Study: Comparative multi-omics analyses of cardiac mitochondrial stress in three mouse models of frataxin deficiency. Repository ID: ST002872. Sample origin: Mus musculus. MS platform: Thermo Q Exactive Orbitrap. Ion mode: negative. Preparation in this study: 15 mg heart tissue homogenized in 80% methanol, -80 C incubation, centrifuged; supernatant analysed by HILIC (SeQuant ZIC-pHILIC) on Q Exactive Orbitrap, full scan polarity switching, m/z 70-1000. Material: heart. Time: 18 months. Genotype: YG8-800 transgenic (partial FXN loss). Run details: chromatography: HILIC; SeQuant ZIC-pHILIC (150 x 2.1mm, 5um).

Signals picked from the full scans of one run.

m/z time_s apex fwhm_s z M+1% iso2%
314.905 789 5.6e5 45 - - -
133.008 792 1.0e6 8 - - -
133.014 794 2.1e8 5 1 5 1
109.004 794 2.0e6 189 - - -
230.991 794 1.2e6 15 1 5 -
151.015 794 1.2e6 11 - - -
116.072 794 5.0e5 13 - - -
275.022 796 7.3e6 9 1 9 2
119.035 796 5.2e6 181 - - -
89.024 796 5.2e6 27 - - -
274.025 796 1.8e6 9 - - -
88.004 796 9.9e5 11 - - -
71.014 796 6.1e5 11 - - -
129.019 796 5.7e5 13 - - -
116.007 796 4.8e5 9 - - -
308.992 797 2.0e6 9 1 8 5
133.021 797 6.7e5 13 - - -
132.975 797 5.7e5 5 1 7 -
386.969 797 5.6e5 9 1 14 -
290.981 797 5.5e5 9 1 10 -
75.009 798 7.9e5 15 - - -
168.991 798 4.6e5 18 - - -
155.002 801 8.8e5 38 - - -
133.022 801 4.2e5 15 - - -
362.051 802 2.8e6 12 1 11 2
115.004 804 1.6e7 19 1 5 1
259.022 806 1.3e7 11 1 7 2
71.014 806 6.3e5 6 1 4 -
565.047 807 3.4e6 11 1 17 5
356.999 807 2.8e6 11 1 6 3
519.052 807 1.9e6 9 1 14 5
89.024 808 4.7e6 18 - - -
96.970 811 5.1e6 29 - - -
124.007 812 7.0e6 5 - - -
145.062 812 1.2e6 6 - - -
128.035 812 1.1e6 126 - - -
88.040 812 9.2e5 10 - - -
146.046 812 8.8e5 6 - - -
346.056 812 6.9e5 6 1 10 -
130.062 812 6.6e5 5 - - -
